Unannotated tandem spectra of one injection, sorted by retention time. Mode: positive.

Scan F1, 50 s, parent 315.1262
Peak m/z | 105.0315 | 107.0423 | 109.0699 | 135.0705 | 149.0584 | 150.0621 | 177.0964 | 201.1224 | 203.1040 | 290.0467
Height | 29 | 8 | 10 | 9 | 100 | 10 | 8 | 7 | 8 | 8

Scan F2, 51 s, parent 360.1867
Peak m/z | 105.0338 | 106.0345 | 163.0749 | 164.0789 | 232.0787 | 259.1038 | 303.1755 | 314.2112 | 317.0939 | 339.2143
Height | 25 | 7 | 100 | 21 | 5 | 5 | 5 | 5 | 6 | 6

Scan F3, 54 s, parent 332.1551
Peak m/z | 105.0325 | 106.0337 | 133.1018 | 149.0596 | 150.0639 | 196.8588 | 213.1402 | 215.1013 | 216.1261 | 303.0540
Height | 31 | 11 | 7 | 100 | 15 | 5 | 6 | 5 | 5 | 7

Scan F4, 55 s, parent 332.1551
Peak m/z | 105.0322 | 106.0365 | 107.0360 | 149.0592 | 150.0617 | 159.0753 | 175.1515 | 291.1497 | 297.1981 | 314.1916
Height | 34 | 8 | 8 | 100 | 25 | 7 | 6 | 8 | 7 | 6

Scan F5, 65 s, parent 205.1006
Peak m/z | 91.0549 | 115.0524 | 116.0571 | 130.0666 | 143.0710 | 144.0800 | 146.0601 | 159.0909 | 188.0705 | 189.0713
Height | 8 | 12 | 10 | 9 | 9 | 14 | 37 | 9 | 100 | 18

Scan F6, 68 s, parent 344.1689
Peak m/z | 105.0338 | 106.0372 | 113.1103 | 163.0753 | 164.0775 | 226.0658 | 283.1459 | 283.1827 | 287.1954 | 326.0075
Height | 29 | 10 | 5 | 100 | 16 | 5 | 7 | 6 | 5 | 6

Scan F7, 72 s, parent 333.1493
Peak m/z | 105.0321 | 107.0401 | 149.0590 | 150.0593 | 246.1282 | 276.1796 | 300.1775 | 317.0689 | 317.1114 | 331.1544
Height | 28 | 6 | 100 | 7 | 6 | 8 | 6 | 6 | 9 | 6

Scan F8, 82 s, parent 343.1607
Peak m/z | 105.0332 | 107.0463 | 163.0746 | 163.1869 | 164.0800 | 165.0771 | 229.0172 | 261.9794 | 266.1346 | 281.1753
Height | 26 | 6 | 100 | 8 | 12 | 6 | 7 | 6 | 6 | 6

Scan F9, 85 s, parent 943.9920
Peak m/z | 157.1003 | 277.2150 | 300.1949 | 336.1778 | 383.0843 | 393.8537 | 431.0072 | 564.0763 | 943.9889
Height | 9 | 8 | 8 | 7 | 7 | 8 | 8 | 11 | 100

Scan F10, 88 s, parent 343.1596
Peak m/z | 105.0334 | 156.0304 | 163.0744 | 164.0782 | 171.1015 | 247.0649 | 279.0486 | 281.1685 | 303.9859 | 308.1673
Height | 41 | 8 | 100 | 18 | 8 | 10 | 8 | 8 | 8 | 10

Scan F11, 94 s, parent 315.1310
Peak m/z | 105.0325 | 111.1145 | 141.0938 | 142.0851 | 149.0598 | 150.0627 | 204.0629 | 263.2297 | 281.1741 | 313.1934
Height | 43 | 12 | 8 | 6 | 100 | 19 | 6 | 6 | 7 | 7

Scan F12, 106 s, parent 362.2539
Peak m/z | 105.0344 | 163.0752 | 164.0743 | 165.0796 | 175.1199 | 211.8996 | 219.2153 | 233.0762 | 250.0871 | 251.1952
Height | 54 | 100 | 15 | 10 | 9 | 8 | 8 | 8 | 10 | 9

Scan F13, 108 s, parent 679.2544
Peak m/z | 163.0726 | 197.0961 | 213.9394 | 263.7364 | 337.1035 | 338.1112 | 339.1190 | 365.1351 | 366.1412 | 498.9649
Height | 5 | 6 | 6 | 6 | 41 | 19 | 6 | 100 | 10 | 6

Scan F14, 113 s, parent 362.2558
Peak m/z | 101.9529 | 105.0322 | 106.0311 | 119.0483 | 163.0741 | 164.0796 | 205.0126 | 206.0931 | 243.0989 | 280.2369
Height | 9 | 16 | 13 | 8 | 100 | 13 | 9 | 8 | 15 | 8

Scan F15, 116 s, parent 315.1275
Peak m/z | 105.0334 | 142.0495 | 149.0594 | 150.0607 | 194.0622 | 212.1283 | 288.1194 | 313.1924 | 313.2706 | 313.3129
Height | 17 | 9 | 100 | 15 | 8 | 8 | 9 | 13 | 11 | 8

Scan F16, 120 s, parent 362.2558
Peak m/z | 105.0340 | 133.1133 | 163.0751 | 164.0752 | 165.1537 | 230.0504 | 243.0930 | 251.2016 | 308.2277 | 326.2341
Height | 45 | 11 | 100 | 18 | 11 | 14 | 20 | 19 | 13 | 15

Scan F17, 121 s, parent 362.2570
Peak m/z | 105.0318 | 106.0369 | 163.0753 | 164.0799 | 165.0808 | 188.0761 | 251.1998 | 269.2088 | 326.2291 | 360.2400
Height | 14 | 9 | 100 | 27 | 12 | 10 | 9 | 12 | 11 | 11

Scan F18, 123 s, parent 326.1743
Peak m/z | 110.0702 | 133.0697 | 135.1166 | 203.1237 | 263.0941 | 280.1628 | 281.1604 | 285.2793 | 293.7187 | 308.1499
Height | 37 | 30 | 25 | 28 | 25 | 100 | 28 | 88 | 26 | 32

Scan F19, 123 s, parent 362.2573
Peak m/z | 105.0326 | 149.0999 | 163.0751 | 164.0808 | 233.1963 | 280.2238 | 308.2202 | 326.2333 | 327.2364 | 341.1578
Height | 40 | 13 | 100 | 15 | 11 | 14 | 18 | 19 | 16 | 19

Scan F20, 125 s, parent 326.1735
Peak m/z | 171.0980 | 221.0977 | 247.2464 | 262.1533 | 267.2550 | 280.1642 | 281.1703 | 283.2664 | 285.2826 | 326.1693
Height | 6 | 4 | 7 | 6 | 5 | 42 | 7 | 5 | 18 | 100

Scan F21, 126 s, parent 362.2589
Peak m/z | 105.0342 | 163.0743 | 164.0770 | 167.0707 | 181.0584 | 219.0741 | 233.1883 | 251.2040 | 324.2111 | 326.2333
Height | 56 | 100 | 26 | 18 | 13 | 12 | 27 | 17 | 16 | 21

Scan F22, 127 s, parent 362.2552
Peak m/z | 105.0328 | 163.0737 | 164.0807 | 217.1388 | 230.1259 | 233.1882 | 251.2016 | 308.2190 | 326.2309 | 327.2316
Height | 29 | 100 | 17 | 10 | 11 | 12 | 13 | 25 | 37 | 16

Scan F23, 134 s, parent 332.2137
Peak m/z | 105.0327 | 149.0321 | 149.0594 | 149.0855 | 150.0600 | 155.1104 | 167.0711 | 187.1469 | 223.1718 | 230.1471
Height | 31 | 7 | 100 | 7 | 9 | 7 | 11 | 15 | 15 | 7

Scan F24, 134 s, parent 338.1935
Peak m/z | 131.0863 | 167.1042 | 168.9936 | 190.1517 | 215.2036 | 225.1549 | 276.8874 | 283.1227 | 309.9049 | 338.1951
Height | 27 | 26 | 26 | 27 | 38 | 31 | 27 | 26 | 30 | 100

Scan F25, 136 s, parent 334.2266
Peak m/z | 105.0342 | 105.0662 | 149.0598 | 168.0772 | 205.1598 | 260.0681 | 280.1884 | 288.0488 | 296.1888 | 298.2003
Height | 26 | 13 | 100 | 13 | 20 | 14 | 20 | 13 | 21 | 24

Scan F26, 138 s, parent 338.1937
Peak m/z | 117.0715 | 141.0205 | 221.1065 | 236.1982 | 245.0658 | 289.1702 | 295.1519 | 298.1519 | 300.1880 | 338.1921
Height | 28 | 23 | 23 | 36 | 25 | 26 | 23 | 23 | 24 | 100

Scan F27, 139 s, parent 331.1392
Peak m/z | 105.0323 | 149.0593 | 150.0604 | 219.1391 | 244.1483 | 280.1893 | 296.1847 | 298.2016 | 314.1959 | 331.1374
Height | 18 | 100 | 14 | 8 | 9 | 12 | 15 | 12 | 9 | 47

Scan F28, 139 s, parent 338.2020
Peak m/z | 139.0511 | 151.1098 | 186.1098 | 214.1401 | 247.7719 | 260.1867 | 267.1054 | 276.1996 | 320.1818 | 320.2103
Height | 37 | 32 | 29 | 28 | 33 | 30 | 28 | 30 | 100 | 28

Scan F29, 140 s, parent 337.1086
Peak m/z | 119.0874 | 188.1499 | 262.1355 | 297.0612 | 299.2070 | 305.0930 | 317.2143 | 320.1793 | 335.2224 | 337.1056
Height | 4 | 4 | 4 | 3 | 5 | 3 | 3 | 4 | 4 | 100

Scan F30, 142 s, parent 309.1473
Peak m/z | 132.1013 | 159.0754 | 179.1078 | 197.1101 | 219.1388 | 224.0374 | 255.2359 | 291.1419 | 303.6985 | 307.1505
Height | 51 | 51 | 74 | 55 | 100 | 53 | 53 | 64 | 51 | 55

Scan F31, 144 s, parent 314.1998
Peak m/z | 105.0330 | 125.0583 | 149.0602 | 150.0638 | 203.1411 | 223.1693 | 240.1583 | 271.2570 | 296.1820 | 312.1745
Height | 43 | 14 | 100 | 25 | 22 | 16 | 17 | 13 | 22 | 16

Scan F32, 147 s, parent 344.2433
Peak m/z | 105.0330 | 106.0428 | 126.1033 | 143.0871 | 163.0746 | 164.0772 | 173.0867 | 199.0383 | 267.1185 | 326.2335
Height | 38 | 17 | 9 | 9 | 100 | 14 | 8 | 9 | 9 | 9

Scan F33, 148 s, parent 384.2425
Peak m/z | 140.1059 | 145.0442 | 195.1025 | 242.1207 | 262.1051 | 323.2384 | 366.2012 | 367.7210 | 381.1953 | 382.2195
Height | 14 | 15 | 15 | 15 | 15 | 15 | 15 | 17 | 34 | 100

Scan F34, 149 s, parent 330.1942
Peak m/z | 105.0326 | 145.0945 | 149.0593 | 230.1351 | 239.1603 | 278.1779 | 294.1628 | 295.1743 | 296.1837 | 298.2001
Height | 55 | 12 | 100 | 16 | 11 | 27 | 10 | 11 | 49 | 12

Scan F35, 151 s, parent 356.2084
Peak m/z | 121.0418 | 122.0018 | 163.0744 | 169.0711 | 185.1210 | 203.1805 | 212.0792 | 246.1435 | 336.1834 | 354.1892
Height | 10 | 11 | 13 | 10 | 10 | 10 | 13 | 11 | 17 | 100

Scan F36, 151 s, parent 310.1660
Peak m/z | 107.0916 | 119.0896 | 139.0471 | 233.1870 | 234.1826 | 250.0729 | 255.1533 | 265.1495 | 272.2779 | 308.1471
Height | 39 | 34 | 42 | 36 | 37 | 39 | 55 | 40 | 37 | 100

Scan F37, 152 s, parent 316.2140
Peak m/z | 91.0537 | 105.0333 | 149.0590 | 150.0635 | 203.1418 | 223.1674 | 239.1625 | 280.1852 | 296.1849 | 300.1156
Height | 13 | 32 | 100 | 12 | 11 | 11 | 23 | 13 | 13 | 12

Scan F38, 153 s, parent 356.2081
Peak m/z | 149.0636 | 173.1307 | 217.0744 | 263.1716 | 323.2061 | 336.1689 | 341.2035 | 345.1287 | 354.1887 | 356.2047
Height | 4 | 5 | 5 | 7 | 5 | 6 | 6 | 5 | 100 | 83

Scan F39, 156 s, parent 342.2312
Peak m/z | 105.0334 | 163.0746 | 164.0755 | 181.0433 | 231.1711 | 240.1608 | 249.1849 | 250.1834 | 306.2062 | 340.2108
Height | 52 | 100 | 13 | 14 | 14 | 15 | 21 | 13 | 14 | 13

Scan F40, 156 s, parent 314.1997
Peak m/z | 105.0331 | 149.0601 | 175.1475 | 185.1293 | 187.1434 | 221.1534 | 239.1635 | 280.1915 | 296.1841 | 312.1740
Height | 23 | 100 | 27 | 15 | 15 | 34 | 21 | 20 | 18 | 30

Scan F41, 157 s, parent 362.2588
Peak m/z | 105.0324 | 163.0739 | 164.0765 | 233.1892 | 251.2006 | 252.2048 | 280.2247 | 308.2182 | 326.2331 | 327.2335
Height | 32 | 100 | 27 | 23 | 54 | 31 | 33 | 47 | 90 | 21

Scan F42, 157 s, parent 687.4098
Peak m/z | 224.0871 | 228.0853 | 279.1531 | 309.1499 | 354.1878 | 355.1891 | 356.2046 | 357.2040 | 370.1579 | 400.2311
Height | 11 | 9 | 9 | 9 | 100 | 25 | 45 | 16 | 9 | 13

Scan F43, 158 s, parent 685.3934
Peak m/z | 309.1526 | 336.1740 | 354.1882 | 355.1906 | 356.2062 | 370.1469 | 382.2120 | 398.2115 | 400.2246 | 401.2208
Height | 12 | 11 | 100 | 30 | 43 | 10 | 8 | 16 | 24 | 9

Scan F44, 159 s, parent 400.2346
Peak m/z | 121.0418 | 141.9832 | 208.1335 | 208.1737 | 227.1404 | 296.1844 | 352.1792 | 354.1784 | 398.2144 | 400.2304
Height | 5 | 7 | 5 | 5 | 6 | 6 | 6 | 6 | 15 | 100

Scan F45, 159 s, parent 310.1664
Peak m/z | 95.0857 | 174.1215 | 177.1308 | 191.0741 | 191.1043 | 209.0841 | 209.1141 | 251.2048 | 292.1516 | 300.1226
Height | 58 | 60 | 58 | 53 | 60 | 58 | 51 | 58 | 100 | 53

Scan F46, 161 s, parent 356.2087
Peak m/z | 115.0344 | 178.1245 | 198.1079 | 216.1233 | 249.1510 | 317.2248 | 336.1805 | 337.0241 | 354.1884 | 356.2042
Height | 2 | 2 | 2 | 2 | 2 | 2 | 3 | 2 | 51 | 100

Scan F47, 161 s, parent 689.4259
Peak m/z | 296.1878 | 298.1782 | 336.1741 | 354.1873 | 355.1905 | 356.2042 | 357.2065 | 362.2534 | 372.1665 | 400.2291
Height | 6 | 6 | 6 | 32 | 6 | 100 | 31 | 10 | 11 | 6

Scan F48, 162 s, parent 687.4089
Peak m/z | 281.1754 | 292.1557 | 309.1489 | 334.2214 | 354.1887 | 355.1959 | 356.2044 | 357.2121 | 372.1700 | 400.2280
Height | 6 | 6 | 8 | 6 | 65 | 15 | 100 | 16 | 9 | 20

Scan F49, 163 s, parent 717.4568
Peak m/z | 354.1907 | 355.1910 | 356.2037 | 357.2066 | 382.2181 | 383.2222 | 384.2331 | 386.1309 | 388.1355 | 400.2337
Height | 42 | 32 | 97 | 21 | 45 | 38 | 100 | 15 | 20 | 24

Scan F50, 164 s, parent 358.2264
Peak m/z | 95.0845 | 105.0339 | 105.0682 | 163.0757 | 231.1753 | 240.1566 | 247.1695 | 249.1835 | 324.2159 | 356.2035
Height | 9 | 36 | 13 | 48 | 14 | 28 | 14 | 9 | 34 | 100

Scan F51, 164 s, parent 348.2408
Peak m/z | 109.0698 | 135.1153 | 185.1142 | 186.1172 | 194.1648 | 237.1845 | 266.2287 | 294.2072 | 312.2155 | 330.1891
Height | 4 | 5 | 100 | 19 | 5 | 12 | 5 | 7 | 13 | 7

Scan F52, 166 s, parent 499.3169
Peak m/z | 121.0372 | 139.0502 | 156.0735 | 181.0465 | 337.1060 | 338.1118 | 416.1933 | 496.2688 | 497.2826 | 499.3116
Height | 15 | 18 | 17 | 14 | 51 | 18 | 14 | 19 | 31 | 100

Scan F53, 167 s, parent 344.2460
Peak m/z | 105.0331 | 147.1175 | 163.0757 | 172.1074 | 185.1144 | 231.1748 | 249.1812 | 251.1978 | 324.2176 | 326.2326
Height | 29 | 13 | 92 | 13 | 100 | 16 | 17 | 18 | 16 | 39

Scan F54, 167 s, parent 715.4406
Peak m/z | 307.1771 | 352.1768 | 354.1878 | 355.1917 | 356.2014 | 382.2215 | 384.2325 | 385.2403 | 386.2426 | 400.2315
Height | 10 | 11 | 91 | 12 | 24 | 32 | 100 | 21 | 13 | 9

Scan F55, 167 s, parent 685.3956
Peak m/z | 252.1270 | 279.1562 | 316.2094 | 334.2156 | 336.1888 | 352.1686 | 354.1882 | 355.1938 | 370.1574 | 400.2209
Height | 7 | 15 | 8 | 8 | 9 | 13 | 100 | 22 | 8 | 7

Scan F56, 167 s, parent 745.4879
Peak m/z | 257.0707 | 286.1327 | 309.2049 | 382.2229 | 383.2260 | 384.2341 | 385.2375 | 400.2066 | 414.1818 | 416.1718
Height | 10 | 8 | 9 | 36 | 8 | 100 | 37 | 9 | 11 | 12

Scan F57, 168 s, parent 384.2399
Peak m/z | 149.1292 | 179.0015 | 233.1918 | 272.1048 | 278.1827 | 328.2555 | 333.1987 | 382.1621 | 382.2184 | 384.2345
Height | 2 | 2 | 2 | 2 | 2 | 2 | 2 | 3 | 22 | 100

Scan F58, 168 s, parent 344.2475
Peak m/z | 105.0340 | 163.0753 | 164.0804 | 181.0525 | 185.1141 | 249.1830 | 251.2011 | 269.2108 | 308.2194 | 326.2298
Height | 35 | 75 | 13 | 13 | 100 | 20 | 35 | 18 | 13 | 22

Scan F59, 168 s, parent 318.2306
Peak m/z | 107.0844 | 189.1646 | 205.1564 | 206.1647 | 207.1743 | 223.1713 | 240.1618 | 241.1490 | 282.2056 | 285.2125
Height | 10 | 30 | 10 | 11 | 37 | 15 | 8 | 11 | 100 | 10

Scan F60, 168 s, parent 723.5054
Peak m/z | 121.1031 | 233.1924 | 251.1967 | 326.2311 | 344.2448 | 345.2418 | 360.2393 | 362.2518 | 363.2568 | 384.2381
Height | 12 | 12 | 14 | 19 | 23 | 12 | 14 | 100 | 24 | 15

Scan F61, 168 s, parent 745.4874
Peak m/z | 309.2097 | 368.1895 | 380.2045 | 382.2199 | 383.2194 | 384.2348 | 385.2384 | 400.2063 | 414.1728 | 416.1736
Height | 8 | 5 | 6 | 26 | 17 | 100 | 32 | 5 | 5 | 5

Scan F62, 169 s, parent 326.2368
Peak m/z | 109.1007 | 163.1342 | 215.1772 | 216.1801 | 226.1436 | 233.1876 | 251.2015 | 281.2374 | 308.2186 | 326.2322
Height | 25 | 19 | 28 | 16 | 16 | 35 | 100 | 16 | 27 | 53

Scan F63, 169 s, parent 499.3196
Peak m/z | 110.0706 | 122.0701 | 156.0768 | 167.0933 | 181.0474 | 337.1051 | 443.8576 | 463.2875 | 481.3011 | 499.3122
Height | 26 | 4 | 17 | 6 | 4 | 24 | 4 | 5 | 7 | 100

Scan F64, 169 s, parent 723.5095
Peak m/z | 121.0997 | 233.1909 | 251.1991 | 308.2245 | 326.2306 | 327.2381 | 344.2417 | 362.2538 | 363.2556 | 384.2386
Height | 6 | 7 | 15 | 8 | 40 | 9 | 23 | 100 | 24 | 7

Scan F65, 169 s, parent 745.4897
Peak m/z | 272.1139 | 309.2032 | 368.1994 | 382.2190 | 383.2246 | 384.2350 | 385.2380 | 386.2320 | 400.2072 | 416.1741
Height | 2 | 4 | 3 | 13 | 6 | 100 | 26 | 5 | 4 | 3

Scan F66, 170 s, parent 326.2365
Peak m/z | 107.0834 | 135.1145 | 215.1791 | 233.1884 | 251.1999 | 252.2005 | 269.2067 | 280.2285 | 308.2184 | 326.2318
Height | 10 | 10 | 15 | 26 | 100 | 12 | 14 | 19 | 14 | 21

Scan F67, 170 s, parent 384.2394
Peak m/z | 160.0374 | 180.1419 | 280.1994 | 308.2208 | 326.2287 | 364.2101 | 366.2202 | 381.1974 | 382.2176 | 384.2350
Height | 1 | 1 | 1 | 1 | 1 | 1 | 2 | 1 | 11 | 100

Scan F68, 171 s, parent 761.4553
Peak m/z | 224.0927 | 270.1381 | 338.1966 | 354.1970 | 384.2350 | 398.2142 | 399.2196 | 400.2032 | 401.2013 | 761.4442
Height | 17 | 28 | 32 | 22 | 42 | 64 | 22 | 93 | 25 | 100

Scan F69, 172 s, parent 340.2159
Peak m/z | 105.0321 | 163.0744 | 231.1766 | 247.1699 | 249.1841 | 265.1825 | 320.1859 | 324.2187 | 338.1091 | 338.1904
Height | 65 | 100 | 48 | 67 | 33 | 43 | 31 | 46 | 38 | 73

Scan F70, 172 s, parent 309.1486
Peak m/z | 95.0857 | 149.1344 | 159.1162 | 177.1202 | 233.1905 | 254.1758 | 273.1262 | 291.1334 | 292.1361 | 309.1445
Height | 5 | 6 | 4 | 4 | 4 | 6 | 5 | 71 | 12 | 100

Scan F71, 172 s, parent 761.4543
Peak m/z | 252.1253 | 270.1374 | 338.2002 | 354.1891 | 384.2351 | 398.2141 | 399.2124 | 400.2016 | 401.2015 | 761.4431
Height | 20 | 27 | 20 | 25 | 39 | 48 | 25 | 100 | 30 | 83

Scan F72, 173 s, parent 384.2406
Peak m/z | 109.1031 | 210.1319 | 211.1160 | 223.1038 | 257.0370 | 309.2231 | 313.2003 | 326.2310 | 382.2198 | 384.2349
Height | 1 | 1 | 1 | 1 | 1 | 2 | 1 | 2 | 12 | 100

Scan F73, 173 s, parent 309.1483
Peak m/z | 139.0558 | 191.1427 | 219.1751 | 233.1905 | 265.1504 | 280.2223 | 291.1330 | 292.1357 | 293.1384 | 309.1440
Height | 3 | 3 | 3 | 8 | 4 | 3 | 25 | 15 | 4 | 100

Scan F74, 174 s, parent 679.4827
Peak m/z | 240.1564 | 298.2022 | 300.2160 | 318.2265 | 319.2278 | 326.2300 | 344.2429 | 362.2544 | 363.2545 | 365.1325
Height | 14 | 24 | 22 | 58 | 15 | 51 | 22 | 100 | 27 | 19

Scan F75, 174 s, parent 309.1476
Peak m/z | 139.0483 | 215.1779 | 233.1895 | 234.1946 | 235.1656 | 265.1503 | 291.1333 | 292.1379 | 293.1393 | 309.1436
Height | 3 | 3 | 4 | 3 | 3 | 3 | 31 | 5 | 3 | 100

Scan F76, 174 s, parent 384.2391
Peak m/z | 95.0876 | 123.0428 | 137.0220 | 252.1997 | 326.2348 | 366.2177 | 370.2224 | 382.1742 | 382.2192 | 384.2352
Height | 1 | 1 | 1 | 2 | 2 | 2 | 1 | 2 | 15 | 100

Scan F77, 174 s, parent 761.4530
Peak m/z | 252.1249 | 282.1350 | 338.1994 | 354.1891 | 384.2321 | 398.2135 | 400.2001 | 401.2057 | 759.4279 | 761.4468
Height | 24 | 26 | 30 | 21 | 43 | 41 | 100 | 23 | 28 | 91

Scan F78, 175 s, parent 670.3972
Peak m/z | 121.0393 | 139.0517 | 251.2046 | 265.1556 | 291.1338 | 309.1443 | 310.1468 | 311.1477 | 354.1864 | 384.2365
Height | 5 | 9 | 4 | 5 | 8 | 100 | 23 | 5 | 11 | 34

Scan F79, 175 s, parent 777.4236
Peak m/z | 239.0597 | 240.0638 | 257.0682 | 286.1098 | 352.1537 | 354.1711 | 416.1709 | 417.1701 | 775.4228 | 777.4197
Height | 22 | 19 | 34 | 25 | 36 | 40 | 100 | 34 | 20 | 64

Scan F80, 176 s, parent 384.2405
Peak m/z | 107.0916 | 125.0937 | 193.1326 | 251.2026 | 280.1513 | 326.2339 | 327.2256 | 366.2249 | 382.2185 | 384.2353
Height | 1 | 1 | 1 | 1 | 1 | 2 | 2 | 2 | 24 | 100

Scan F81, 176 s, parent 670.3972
Peak m/z | 139.0492 | 291.1364 | 309.1434 | 310.1463 | 326.2315 | 338.1928 | 354.1883 | 382.2219 | 384.2326 | 385.2366
Height | 4 | 8 | 100 | 18 | 4 | 4 | 6 | 5 | 16 | 4

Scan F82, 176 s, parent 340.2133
Peak m/z | 163.0743 | 210.1095 | 213.1587 | 231.1758 | 249.1809 | 267.1927 | 306.2044 | 320.1839 | 338.1092 | 338.1947
Height | 24 | 13 | 16 | 15 | 17 | 13 | 16 | 14 | 19 | 100

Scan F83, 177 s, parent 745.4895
Peak m/z | 309.2022 | 322.2181 | 380.2011 | 381.2032 | 382.2188 | 383.2221 | 384.2353 | 385.2383 | 386.2404 | 400.1992
Height | 3 | 4 | 2 | 3 | 24 | 7 | 100 | 27 | 7 | 6

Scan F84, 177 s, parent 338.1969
Peak m/z | 228.1214 | 247.1688 | 265.1754 | 304.1901 | 318.1652 | 320.1809 | 321.1841 | 322.2023 | 336.1786 | 338.1941
Height | 9 | 7 | 14 | 6 | 8 | 14 | 10 | 9 | 16 | 100

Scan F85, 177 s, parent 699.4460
Peak m/z | 309.2014 | 336.1750 | 338.1920 | 340.2098 | 341.2101 | 362.2518 | 382.2195 | 383.2233 | 384.2345 | 385.2381
Height | 6 | 6 | 21 | 8 | 8 | 9 | 24 | 7 | 100 | 26

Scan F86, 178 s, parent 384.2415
Peak m/z | 198.0212 | 214.1489 | 243.1211 | 286.1721 | 297.2188 | 342.0879 | 354.1917 | 366.2291 | 381.2038 | 382.2199
Height | 5 | 5 | 5 | 5 | 5 | 5 | 5 | 5 | 7 | 100

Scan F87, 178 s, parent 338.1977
Peak m/z | 236.0944 | 265.1820 | 281.1687 | 302.1769 | 304.1977 | 320.1840 | 321.1770 | 330.1025 | 336.1769 | 338.1929
Height | 4 | 7 | 4 | 5 | 5 | 11 | 5 | 4 | 24 | 100

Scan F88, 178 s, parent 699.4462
Peak m/z | 336.1771 | 338.1920 | 340.2083 | 362.2532 | 382.2200 | 383.2239 | 384.2343 | 385.2401 | 386.2438 | 697.9067
Height | 7 | 25 | 5 | 7 | 27 | 5 | 100 | 27 | 6 | 4

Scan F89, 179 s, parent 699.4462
Peak m/z | 336.1795 | 338.1946 | 339.2000 | 340.2111 | 382.2192 | 383.2203 | 384.2355 | 385.2399 | 386.2442 | 697.9078
Height | 5 | 15 | 6 | 3 | 25 | 5 | 100 | 24 | 4 | 4

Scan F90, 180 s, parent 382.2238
Peak m/z | 133.0858 | 193.1383 | 248.1379 | 249.1398 | 251.2010 | 326.2309 | 327.2291 | 362.1951 | 380.2015 | 382.2189
Height | 3 | 3 | 16 | 4 | 5 | 6 | 4 | 4 | 8 | 100

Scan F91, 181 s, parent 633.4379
Peak m/z | 121.0999 | 207.1794 | 240.1578 | 254.1742 | 280.1898 | 282.2027 | 298.2014 | 299.2034 | 300.2166 | 318.2273
Height | 10 | 7 | 49 | 7 | 17 | 9 | 100 | 26 | 43 | 27

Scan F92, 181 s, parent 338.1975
Peak m/z | 247.1702 | 262.1371 | 265.1777 | 280.1511 | 281.1754 | 302.1716 | 318.1646 | 320.1812 | 336.1777 | 338.1936
Height | 2 | 7 | 4 | 3 | 3 | 3 | 5 | 13 | 31 | 100

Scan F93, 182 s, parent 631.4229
Peak m/z | 240.1584 | 241.1635 | 280.1900 | 282.2047 | 296.1839 | 298.2019 | 299.2062 | 300.2149 | 316.2105 | 318.2275
Height | 54 | 21 | 20 | 15 | 13 | 100 | 23 | 17 | 9 | 44

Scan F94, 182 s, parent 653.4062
Peak m/z | 296.1873 | 310.1664 | 320.1909 | 336.1782 | 337.1028 | 337.1804 | 338.1935 | 339.1958 | 340.2088 | 341.2132
Height | 5 | 5 | 5 | 42 | 11 | 10 | 100 | 22 | 22 | 6

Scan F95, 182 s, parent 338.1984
Peak m/z | 163.1107 | 168.1003 | 224.1654 | 262.1422 | 263.1660 | 301.2139 | 319.1712 | 320.1806 | 321.1865 | 336.1779
Height | 6 | 5 | 5 | 14 | 9 | 6 | 6 | 46 | 8 | 100

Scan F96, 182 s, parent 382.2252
Peak m/z | 123.0084 | 133.0881 | 230.1319 | 270.1297 | 308.2217 | 313.1089 | 326.2333 | 327.2341 | 380.2022 | 382.2199
Height | 2 | 2 | 2 | 3 | 4 | 2 | 7 | 4 | 8 | 100

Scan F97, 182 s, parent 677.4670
Peak m/z | 298.2004 | 300.2155 | 318.2267 | 326.2320 | 338.1923 | 344.2416 | 360.2375 | 362.2533 | 363.2549 | 365.1361
Height | 58 | 22 | 26 | 34 | 14 | 24 | 13 | 100 | 25 | 12

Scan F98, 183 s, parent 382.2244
Peak m/z | 196.1007 | 233.1904 | 248.0974 | 251.2026 | 280.1510 | 280.2257 | 308.2203 | 326.2352 | 380.2032 | 382.2200
Height | 2 | 2 | 1 | 3 | 2 | 1 | 3 | 6 | 6 | 100

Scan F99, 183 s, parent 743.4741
Peak m/z | 251.1988 | 309.2061 | 322.2246 | 362.2530 | 366.2198 | 380.2033 | 382.2197 | 383.2236 | 384.2347 | 385.2377
Height | 3 | 3 | 3 | 12 | 3 | 4 | 88 | 25 | 100 | 22

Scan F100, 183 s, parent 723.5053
Peak m/z | 251.1991 | 308.2212 | 324.2170 | 326.2316 | 327.2342 | 342.2250 | 344.2427 | 360.2385 | 362.2539 | 363.2562
Height | 13 | 8 | 13 | 48 | 15 | 10 | 24 | 13 | 100 | 26

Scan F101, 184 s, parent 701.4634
Peak m/z | 309.1975 | 326.2250 | 338.1927 | 339.1952 | 340.2062 | 382.2201 | 383.2242 | 384.2344 | 385.2386 | 386.2418
Height | 8 | 3 | 25 | 9 | 9 | 34 | 10 | 100 | 20 | 5

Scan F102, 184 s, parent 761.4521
Peak m/z | 256.1225 | 270.1369 | 320.1897 | 336.1829 | 354.1947 | 398.1856 | 400.2020 | 401.2021 | 759.4351 | 761.4426
Height | 19 | 17 | 20 | 18 | 20 | 55 | 100 | 25 | 23 | 62

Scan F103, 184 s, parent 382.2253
Peak m/z | 215.1756 | 251.1994 | 252.1980 | 280.2285 | 308.2199 | 324.2206 | 326.2313 | 327.2328 | 380.2028 | 382.2199
Height | 3 | 4 | 2 | 3 | 4 | 3 | 10 | 2 | 13 | 100

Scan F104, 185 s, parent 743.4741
Peak m/z | 307.1896 | 309.2036 | 362.2516 | 380.2011 | 382.2194 | 383.2222 | 384.2343 | 385.2381 | 386.2408
Height | 3 | 4 | 7 | 3 | 51 | 16 | 100 | 19 | 3

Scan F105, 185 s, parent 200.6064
Peak m/z | 93.0697 | 107.0751 | 114.0172 | 144.0519 | 170.0938 | 181.1679 | 183.0785 | 188.0951 | 192.0965 | 199.0885
Height | 79 | 50 | 65 | 56 | 63 | 50 | 54 | 85 | 100 | 58

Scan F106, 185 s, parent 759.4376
Peak m/z | 224.0952 | 242.1052 | 270.1373 | 336.1847 | 338.1955 | 354.1947 | 398.1866 | 399.1865 | 400.1993 | 401.2013
Height | 17 | 16 | 14 | 20 | 19 | 31 | 38 | 22 | 100 | 27

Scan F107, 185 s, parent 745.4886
Peak m/z | 307.1861 | 309.2055 | 382.2198 | 383.2220 | 384.2355 | 385.2379 | 386.2408
Height | 2 | 3 | 40 | 9 | 100 | 21 | 5

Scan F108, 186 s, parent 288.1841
Peak m/z | 149.1308 | 167.1412 | 168.1415 | 177.1300 | 195.1373 | 196.1338 | 213.1484 | 224.1629 | 252.1575 | 270.1675
Height | 35 | 24 | 19 | 16 | 100 | 22 | 28 | 23 | 17 | 63

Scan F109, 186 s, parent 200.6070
Peak m/z | 107.0863 | 124.1193 | 130.9587 | 163.0896 | 168.0281 | 180.0910 | 185.1101 | 187.0848 | 188.1007 | 199.0887
Height | 80 | 77 | 100 | 97 | 80 | 97 | 93 | 83 | 93 | 80

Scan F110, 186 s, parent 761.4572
Peak m/z | 242.1066 | 320.1829 | 336.1797 | 354.1947 | 356.2054 | 398.1881 | 400.2002 | 401.2013 | 759.4316 | 761.4457
Height | 15 | 17 | 18 | 28 | 22 | 35 | 100 | 32 | 32 | 92

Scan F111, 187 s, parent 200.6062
Peak m/z | 113.0427 | 113.9867 | 123.0539 | 155.0419 | 158.0488 | 179.1105 | 184.0657 | 187.0914 | 192.0985 | 195.0747
Height | 27 | 100 | 33 | 28 | 27 | 34 | 37 | 32 | 94 | 35

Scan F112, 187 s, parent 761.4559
Peak m/z | 224.0953 | 238.1120 | 336.1831 | 338.1996 | 354.1956 | 398.1893 | 400.2002 | 401.2021 | 759.4352 | 761.4464
Height | 12 | 14 | 20 | 14 | 11 | 18 | 100 | 20 | 9 | 72

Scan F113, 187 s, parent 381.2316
Peak m/z | 256.1238 | 307.1856 | 308.2222 | 309.2052 | 324.2234 | 326.2309 | 344.2442 | 354.1917 | 356.2105 | 362.2531
Height | 17 | 28 | 24 | 22 | 19 | 100 | 33 | 27 | 18 | 80

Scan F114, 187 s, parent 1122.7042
Peak m/z | 356.2092 | 398.1843 | 400.2004 | 401.2039 | 402.2048 | 406.2209 | 759.4276 | 761.4452 | 762.4501 | 763.4563
Height | 3 | 9 | 100 | 17 | 4 | 3 | 8 | 40 | 19 | 6

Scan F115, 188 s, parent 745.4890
Peak m/z | 307.1872 | 309.2040 | 382.2195 | 383.2231 | 384.2352 | 385.2391 | 386.2374
Height | 2 | 3 | 48 | 14 | 100 | 23 | 5

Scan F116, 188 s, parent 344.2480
Peak m/z | 121.1014 | 163.0739 | 233.1900 | 249.1835 | 251.1998 | 267.1937 | 308.2188 | 324.2146 | 326.2319 | 342.2241
Height | 26 | 42 | 36 | 54 | 100 | 30 | 28 | 33 | 57 | 24

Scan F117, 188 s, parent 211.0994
Peak m/z | 105.0322 | 106.0374 | 112.9856 | 131.0452 | 149.0590 | 150.0622 | 151.0633 | 152.0474 | 190.9915 | 201.1017
Height | 30 | 12 | 5 | 5 | 100 | 10 | 5 | 5 | 6 | 5

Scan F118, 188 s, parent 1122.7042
Peak m/z | 338.1975 | 356.2044 | 398.1838 | 400.2003 | 401.2037 | 759.4288 | 760.4327 | 761.4443 | 762.4501 | 763.4471
Height | 6 | 4 | 21 | 100 | 16 | 12 | 5 | 50 | 17 | 7

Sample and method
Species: Homo sapiens
MS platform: maXis
Study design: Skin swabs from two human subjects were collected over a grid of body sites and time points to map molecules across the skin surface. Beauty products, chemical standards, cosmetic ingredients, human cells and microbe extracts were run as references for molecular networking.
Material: skin swab
Data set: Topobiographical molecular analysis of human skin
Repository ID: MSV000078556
